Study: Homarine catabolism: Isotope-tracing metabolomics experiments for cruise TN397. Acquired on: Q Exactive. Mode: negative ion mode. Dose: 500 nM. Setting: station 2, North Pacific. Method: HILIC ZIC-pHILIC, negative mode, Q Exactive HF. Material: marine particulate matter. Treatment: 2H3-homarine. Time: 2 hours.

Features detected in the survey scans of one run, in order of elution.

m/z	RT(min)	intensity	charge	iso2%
93.045	17.95	6.3e4	-	-
61.115	17.96	1.8e5	-	-
105.045	17.98	5.2e5	-	-
130.040	17.98	4.6e5	-	-
123.055	17.98	4.1e5	-	-
198.078	17.98	1.3e5	-	-
135.067	17.98	9.3e4	-	-
117.020	17.98	8.7e4	-	-
228.089	17.98	7.8e4	-	-
115.029	17.98	6.5e4	-	-
225.089	17.98	6.5e4	-	-
213.089	17.98	6.2e4	-	-
85.003	17.98	4.8e4	-	-
243.100	17.98	3.9e4	-	-
176.046	17.99	5.7e4	-	-
169.051	17.99	5.5e4	-	-
172.051	17.99	5.2e4	-	-
196.062	17.99	5.2e4	-	-
137.054	17.99	5.0e4	-	-
171.138	17.99	4.8e4	-	-
91.039	18.01	5.7e4	-	-
61.115	18.02	1.7e5	-	-
61.027	18.02	9.3e4	-	-
158.072	18.02	5.6e4	-	-
132.039	18.02	4.0e4	-	-
108.032	18.04	4.6e4	-	-
103.039	18.06	4.4e4	-	-
168.041	18.07	4.4e4	-	-
149.035	18.07	4.2e4	-	-
283.264	18.09	6.3e4	-	-
94.040	18.10	5.9e4	-	-
108.044	18.10	5.4e4	-	-
112.051	18.10	4.2e4	-	-
150.959	18.10	4.2e4	-	-
61.115	18.12	2.2e5	-	-
155.035	18.12	4.9e4	-	-
127.014	18.12	4.4e4	-	-
92.013	18.13	3.8e4	-	-
119.060	18.15	8.7e4	-	-
134.894	18.15	6.9e4	-	-
176.046	18.15	6.2e4	-	-
176.082	18.15	5.4e4	-	-
205.159	18.15	5.2e4	-	-
211.912	18.15	4.5e4	-	-
122.035	18.16	5.7e5	-	-
136.939	18.16	1.0e5	-	-
146.054	18.16	6.0e4	-	-
176.057	18.16	5.9e4	-	-
126.019	18.16	4.4e4	-	-
119.043	18.16	3.8e4	-	-
143.070	18.19	4.5e4	-	-
121.059	18.21	4.6e4	-	-
237.124	18.21	4.0e4	-	-
138.066	18.23	2.2e5	-	-
204.089	18.23	8.5e4	-	-
61.037	18.23	7.0e4	-	-
99.055	18.23	5.1e4	-	-
149.035	18.23	4.7e4	-	-
81.045	18.24	5.7e5	-	-
61.003	18.24	7.3e4	-	-
167.057	18.26	4.4e4	-	-
188.094	18.26	4.1e4	-	-
93.028	18.29	4.3e4	-	-
61.998	18.32	1.1e5	-	-
158.072	18.32	6.5e4	-	-
61.010	18.32	5.1e4	-	-
203.057	18.32	4.3e4	-	-
136.939	18.35	1.3e5	-	-
61.027	18.35	1.1e5	-	-
61.002	18.35	1.1e5	-	-
134.894	18.35	9.3e4	-	-
68.024	18.36	6.1e4	-	-
94.963	18.36	4.0e4	-	-
76.987	18.39	5.2e5	-	-
214.080	18.39	9.5e4	-	-
155.045	18.39	4.6e4	-	-
101.060	18.41	2.0e5	-	-
210.059	18.41	1.1e5	-	-
117.020	18.43	1.0e5	-	-
117.045	18.43	6.6e4	-	-
123.030	18.43	5.2e4	-	-
162.030	18.43	5.1e4	-	-
137.035	18.44	1.7e5	-	-
112.998	18.44	1.4e5	-	-
94.040	18.44	6.8e4	-	-
118.004	18.44	4.6e4	-	-
102.018	18.44	3.8e4	-	-
147.067	18.46	2.5e5	-	-
143.035	18.46	6.2e4	-	-
149.962	18.46	5.1e4	-	-
164.065	18.46	4.8e4	-	-
93.028	18.46	4.7e4	-	-
93.019	18.46	4.7e4	-	-
228.070	18.46	4.6e4	-	-
158.016	18.46	3.9e4	-	-
117.019	18.47	9.0e4	-	-
148.062	18.47	5.4e4	-	-
137.071	18.47	3.8e4	-	-
185.083	18.49	7.2e4	-	-
135.019	18.49	6.5e4	-	-
